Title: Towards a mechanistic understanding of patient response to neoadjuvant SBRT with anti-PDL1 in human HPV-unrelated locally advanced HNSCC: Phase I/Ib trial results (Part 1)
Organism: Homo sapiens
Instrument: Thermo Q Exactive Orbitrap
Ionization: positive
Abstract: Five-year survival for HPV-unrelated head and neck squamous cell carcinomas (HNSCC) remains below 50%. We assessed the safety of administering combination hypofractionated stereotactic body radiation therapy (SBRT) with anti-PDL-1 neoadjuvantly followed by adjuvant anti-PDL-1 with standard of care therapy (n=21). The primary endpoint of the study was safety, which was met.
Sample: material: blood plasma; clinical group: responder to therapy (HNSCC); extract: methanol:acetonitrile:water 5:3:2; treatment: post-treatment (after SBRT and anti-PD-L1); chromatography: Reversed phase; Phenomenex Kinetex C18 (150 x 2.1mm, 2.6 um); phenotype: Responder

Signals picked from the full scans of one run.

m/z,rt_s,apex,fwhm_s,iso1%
740.521,124,9.9e3,3,-
283.190,124,8.2e3,4,-
255.207,124,8.1e3,3,-
294.228,124,7.2e3,3,-
450.321,125,2.4e4,3,-
593.334,125,2.2e4,2,-
396.311,125,1.7e4,2,-
304.074,125,1.6e4,2,-
329.316,125,1.0e4,3,-
327.008,125,2.8e4,4,-
311.185,125,1.4e4,3,-
158.154,126,2.4e5,3,12
305.222,126,1.7e4,3,-
460.269,127,2.2e5,3,26
432.238,127,1.5e5,4,28
225.196,127,3.6e4,7,-
329.005,127,3.4e4,4,-
387.193,127,3.3e4,3,22
295.190,127,2.4e4,3,-
83.082,127,2.1e4,3,-
177.055,127,1.7e4,3,-
798.537,127,1.5e4,3,-
300.290,127,1.2e4,3,-
422.326,127,1.2e4,3,-
797.527,127,1.1e4,4,-
824.555,127,1.0e4,7,-
285.131,127,8.4e3,4,-
242.926,127,7.6e3,5,-
227.201,127,7.2e3,3,-
368.425,127,6.8e3,4,-
134.097,127,6.8e3,11,-
119.090,127,5.6e3,5,-
160.133,127,5.5e3,8,-
172.133,127,4.3e3,3,-
743.540,127,4.1e3,4,-
87.056,127,4.7e3,2,-
119.086,128,3.6e4,3,-
172.170,128,1.7e4,4,-
249.206,128,6.1e3,2,-
201.185,128,5.3e3,3,-
183.174,128,4.7e3,5,-
213.196,128,4.5e3,3,-
283.018,128,4.2e3,6,-
304.300,128,5.2e4,4,22
372.311,128,3.1e4,3,24
106.951,128,5.4e3,8,-
412.321,129,1.8e4,3,-
453.167,129,3.6e4,5,-
281.138,129,3.3e4,4,13
299.149,129,1.0e4,5,-
263.082,129,5.9e3,2,-
179.107,129,4.0e3,3,-
212.201,130,8.1e4,3,14
437.193,130,5.6e4,5,28
119.086,130,4.1e4,2,-
258.279,130,1.2e4,3,-
397.201,130,3.9e3,3,-
623.342,130,1.4e4,3,-
158.118,130,3.5e3,5,-
256.300,131,1.0e5,4,17
398.327,131,3.1e4,3,22
337.104,131,4.1e3,2,-
302.232,131,9.6e3,4,-
312.159,131,9.4e3,2,-
448.342,131,8.4e3,3,-
285.206,131,8.2e3,3,-
342.337,131,6.3e3,11,-
170.096,131,5.3e3,9,-
307.188,131,5.1e3,2,-
149.060,132,5.3e3,4,-
279.207,132,1.2e4,3,-
595.136,132,3.5e3,7,-
296.295,133,8.2e3,10,-
424.342,133,9.8e4,4,27
357.279,133,8.9e3,3,-
298.347,133,8.7e3,3,-
195.102,133,6.4e3,4,-
131.534,133,5.7e3,4,-
137.107,133,3.7e3,3,-
281.165,134,4.2e4,4,21
186.185,134,6.2e3,5,-
147.081,135,1.4e4,2,-
114.064,135,5.3e3,4,-
798.596,135,3.2e3,4,-
197.154,136,5.4e3,5,-
414.227,136,4.5e3,2,-
793.557,136,4.2e3,5,-
209.154,136,7.7e3,9,-
206.058,136,3.9e3,7,-
98.985,137,1.2e4,3,-
267.172,137,6.7e4,2,-
366.373,137,1.7e4,6,-
235.169,137,1.6e4,2,-
140.011,137,1.3e4,3,-
207.033,138,9.8e3,8,-
85.068,138,9.2e3,9,-
281.052,138,8.2e3,32,-
172.170,138,6.7e3,5,-
160.097,138,5.6e3,11,-
151.087,138,5.1e3,4,-
140.126,138,4.8e3,5,-
402.358,139,1.8e4,3,-
112.896,139,1.6e4,5,-
365.136,139,1.2e4,2,-
163.075,139,9.9e3,2,-
343.154,139,6.0e3,2,-
130.123,139,4.0e3,4,-
111.045,139,3.9e3,4,-
332.331,139,2.8e4,4,24
253.227,139,2.0e4,7,-
132.066,139,8.1e3,14,-
171.138,139,5.4e3,7,-
400.342,140,9.9e4,3,31
399.250,140,1.8e4,2,-
83.040,140,1.2e4,10,-
219.174,140,1.2e4,2,-
119.082,140,6.6e3,4,-
115.076,140,6.4e3,9,-
128.046,140,6.1e3,12,-
824.555,140,5.9e3,3,-
103.087,140,5.8e3,3,-
340.357,140,1.9e4,6,-
82.030,140,9.8e3,25,-
187.097,140,9.3e3,5,-
269.107,140,7.0e3,13,-
183.088,140,6.9e3,15,-
194.081,140,5.7e3,4,-
69.054,140,5.5e3,7,-
158.056,140,4.7e3,3,-
72.045,141,1.8e5,7,5
118.050,141,1.0e5,8,-
374.099,141,1.1e4,32,-
76.060,141,9.9e3,31,-
200.201,141,9.5e3,6,-
116.046,141,8.3e3,23,-
114.068,141,7.6e3,9,-
155.107,141,6.7e3,5,-
196.119,141,6.4e3,7,-
144.138,141,5.9e3,21,-
140.036,141,5.8e3,11,-
126.075,141,5.6e3,9,-
129.046,141,5.6e3,6,-
83.037,141,5.3e3,4,-
149.023,141,6.6e4,3,-
279.159,141,6.4e4,3,18
301.141,141,1.9e4,2,-
205.086,141,1.5e4,3,-
190.050,141,1.1e4,5,-
85.053,141,5.4e3,3,-
87.045,141,5.3e3,10,-
268.264,142,5.9e3,4,-
426.358,142,1.5e5,3,27
272.258,142,1.1e4,8,-
759.635,142,9.4e3,4,-
304.176,142,6.5e3,5,-
146.060,142,5.3e3,6,-
160.080,142,4.5e3,6,-
326.378,143,2.1e4,3,31
248.059,143,7.9e3,26,-
782.060,143,7.1e3,11,-
793.557,143,7.1e3,7,-
829.554,143,6.7e3,8,-
213.142,143,5.7e3,5,-
206.058,143,5.5e3,5,-
611.166,143,8.4e3,16,-
783.067,143,6.4e3,14,-
137.090,143,6.3e3,4,-
357.067,143,4.8e3,5,-
169.072,143,4.8e3,3,-
74.061,145,2.0e5,13,-
118.050,145,9.4e4,11,-
403.233,145,4.5e4,2,-
425.214,145,3.3e4,2,-
284.331,145,1.6e4,5,-
73.077,145,9.8e3,13,-
145.097,145,9.4e3,24,-
101.048,145,7.7e3,11,-
89.060,145,5.7e3,3,-
217.105,146,2.4e4,4,-
233.079,146,7.8e3,2,-
812.614,146,7.5e3,9,-
200.201,146,7.4e3,8,-
299.062,146,7.3e3,28,-
73.049,146,6.9e3,5,-
538.150,146,6.5e3,8,-
612.183,146,5.8e3,4,-
226.217,146,5.4e3,4,-
160.080,146,5.3e3,4,-
139.123,146,4.7e3,6,-
86.097,146,4.8e4,3,-
108.081,146,2.4e4,3,-
122.925,146,1.6e4,3,-
135.003,146,1.0e4,25,-
136.112,146,9.7e3,3,-
181.026,146,8.4e3,22,-
156.102,146,7.7e3,4,-
702.562,146,7.1e3,9,-
171.138,146,6.3e3,8,-
536.166,146,6.0e3,4,-
154.990,146,5.9e3,8,-
232.119,146,5.4e3,7,-
137.065,146,5.2e3,9,-
128.046,147,1.3e4,14,-
129.139,147,7.9e3,2,-
742.536,147,6.3e3,9,-
811.599,147,7.2e3,11,-
103.132,147,5.4e3,6,-
83.041,147,1.3e4,10,-
152.046,147,5.8e3,9,-
115.076,148,5.3e3,4,-
83.486,148,1.9e4,2,-
159.113,148,1.5e4,7,-
239.133,148,1.4e4,15,-
85.068,148,1.3e4,16,-
139.158,148,9.0e3,2,-
153.066,148,8.6e3,19,-
214.108,148,8.4e3,8,-
480.157,148,8.1e3,2,-
141.015,148,7.9e3,2,-
136.083,148,7.6e3,9,-
315.093,148,7.3e3,10,-
140.127,148,6.3e3,4,-
105.045,148,5.5e3,3,-
123.069,148,5.3e3,3,-
151.087,148,5.0e3,3,-
668.177,149,1.2e4,32,-
132.987,149,7.7e3,23,-
356.070,149,7.3e3,19,-
147.079,149,5.6e3,5,-
67.030,149,5.3e3,2,-
281.247,149,5.0e3,4,-
759.634,149,5.3e3,7,-
194.117,149,4.9e3,4,-
100.053,149,4.2e3,3,-
136.076,150,9.4e3,4,-
105.954,150,4.9e3,3,-
429.089,150,8.8e3,14,-
85.053,150,6.4e3,5,-
180.065,150,6.3e3,6,-
158.056,150,6.2e3,12,-
186.131,150,5.6e3,3,-
156.102,150,5.5e3,6,-
174.128,150,5.6e3,5,-
69.046,151,7.1e4,28,-
814.686,151,7.4e3,21,-
89.035,151,5.7e3,4,-
146.060,151,5.0e3,3,-
104.107,151,1.9e5,2,-
121.975,151,1.3e4,8,-
158.964,151,9.4e3,33,-
241.074,151,8.2e3,7,-
752.557,151,7.2e3,4,-
103.087,151,4.1e3,4,-
654.331,152,1.3e5,2,44
637.305,152,8.1e4,2,35
659.287,152,4.1e4,2,-
610.184,152,3.2e4,12,60
682.363,152,2.8e4,2,-
343.295,152,2.8e4,11,23
279.232,152,1.5e4,4,-
726.560,152,9.9e3,32,-
750.591,152,9.6e3,12,-
829.554,152,8.9e3,5,-
497.343,152,8.6e3,17,-
85.062,152,6.2e3,4,-
120.081,152,5.6e3,4,-
136.076,152,1.1e4,3,-
101.048,152,7.8e3,5,-
89.060,152,5.6e3,7,-
74.061,153,1.8e5,4,-
84.045,153,1.5e5,19,-
109.102,153,7.5e3,9,-
139.158,153,6.8e3,3,-
866.539,153,6.3e3,4,-
112.040,154,9.1e3,33,-
174.077,154,7.5e3,5,-
548.300,154,1.8e4,2,-
796.075,154,8.8e3,3,-
196.119,154,7.3e3,22,-
111.067,154,6.5e3,4,-
189.077,154,4.2e3,6,-
113.060,155,4.9e4,23,-
162.066,155,7.9e3,20,-
256.263,155,7.6e3,13,-
232.119,155,7.4e3,7,-
169.108,155,7.2e3,23,-
192.101,155,5.9e3,8,-
125.035,155,5.8e3,8,-
72.058,155,5.4e3,7,-
83.081,155,1.9e4,13,-
838.509,155,1.2e4,5,-
512.416,155,1.2e4,6,-
840.525,155,1.1e4,15,-
136.076,155,1.0e4,8,-
595.156,155,1.0e4,23,-
669.176,155,9.4e3,20,-
356.070,155,7.9e3,11,-
771.067,155,7.6e3,5,-
154.050,155,7.2e3,4,-
86.072,155,6.9e3,8,-
538.150,155,6.9e3,5,-
140.127,155,6.8e3,2,-
222.099,155,6.2e3,3,-
428.373,156,3.6e4,3,37
430.390,156,2.1e4,4,-
595.136,156,9.3e3,24,-
118.065,156,8.5e3,18,-
111.056,156,7.5e4,24,-
85.068,156,1.1e4,5,-
194.140,156,1.1e4,8,-
158.081,156,9.4e3,37,-
142.050,156,8.6e3,23,-
179.129,156,8.2e3,7,-
390.112,156,8.1e3,22,-
180.065,156,8.0e3,3,-
114.043,156,7.7e3,18,-
391.284,156,7.6e3,13,-
182.081,156,7.3e3,21,-
140.037,156,7.3e3,4,-
215.128,156,7.2e3,7,-
87.045,156,7.0e3,21,-
143.045,156,6.1e3,6,-
83.486,157,1.3e4,10,-
73.049,157,9.3e3,23,-
106.050,157,8.1e3,25,-
129.046,157,7.9e3,24,-
132.066,157,6.8e3,10,-
157.080,157,5.3e3,4,-
424.363,158,1.6e4,5,-
468.390,158,1.3e4,5,-
380.337,159,1.9e4,5,-
336.311,159,1.5e4,3,-
319.284,159,1.3e4,2,-
336.326,159,1.2e4,2,-
742.535,159,1.0e4,7,-
136.112,159,9.5e3,20,-
156.102,159,6.5e3,2,-
200.201,159,6.4e3,6,-
209.103,159,1.1e4,19,-
168.066,159,9.2e3,39,-
297.242,159,9.1e3,4,-
241.074,159,7.2e3,6,-
67.030,159,7.0e3,13,-
129.102,159,6.2e3,5,-
142.123,159,6.1e3,5,-
156.066,160,7.8e3,33,-
144.138,160,5.9e3,4,-
669.175,160,5.2e3,3,-
146.118,160,4.1e4,19,-
139.123,160,1.1e4,6,-
226.217,160,8.5e3,10,-
480.309,160,8.2e3,16,-
518.322,160,7.5e3,9,-
429.089,160,7.1e3,5,-
119.090,160,5.0e3,5,-
783.068,160,1.2e4,16,-
839.513,161,8.0e3,5,-
812.615,161,7.1e3,5,-
131.534,161,6.7e3,12,-
832.582,161,6.3e3,10,-
523.359,161,5.6e3,4,-
241.105,161,5.3e3,4,-
352.321,162,1.1e4,2,-
570.457,162,9.6e3,4,-
612.168,162,5.9e3,4,-
811.599,163,9.9e3,7,-
614.484,163,8.2e3,2,-
153.066,163,6.8e3,4,-
267.268,163,6.2e3,7,-
732.553,163,7.4e3,11,-
171.138,163,7.1e3,5,-
115.076,163,6.6e3,13,-
142.050,163,6.1e3,5,-
269.107,164,8.4e3,20,-
154.134,164,8.1e3,10,-
443.334,164,7.7e3,3,-
554.176,164,6.6e4,3,49
116.053,164,6.7e3,5,-
804.551,165,7.3e4,18,-
281.247,165,4.5e4,2,-
768.552,165,4.2e4,12,-
770.566,165,2.9e4,18,-
810.593,165,2.4e4,23,-
794.566,165,2.1e4,16,-
526.431,165,2.1e4,5,-
828.551,165,2.0e4,10,-
798.539,165,1.8e4,13,-
482.405,165,1.8e4,6,-
796.524,165,1.7e4,12,-
438.379,165,1.7e4,6,-
721.557,165,1.1e4,13,-
782.060,165,8.2e3,17,-
213.142,165,7.6e3,18,-
109.102,165,7.2e3,9,-
394.353,165,1.5e4,5,-
350.326,165,9.7e3,4,-
796.075,165,8.2e3,14,-
814.687,165,7.2e3,7,-
132.066,166,6.4e3,3,-
297.242,166,6.3e3,3,-
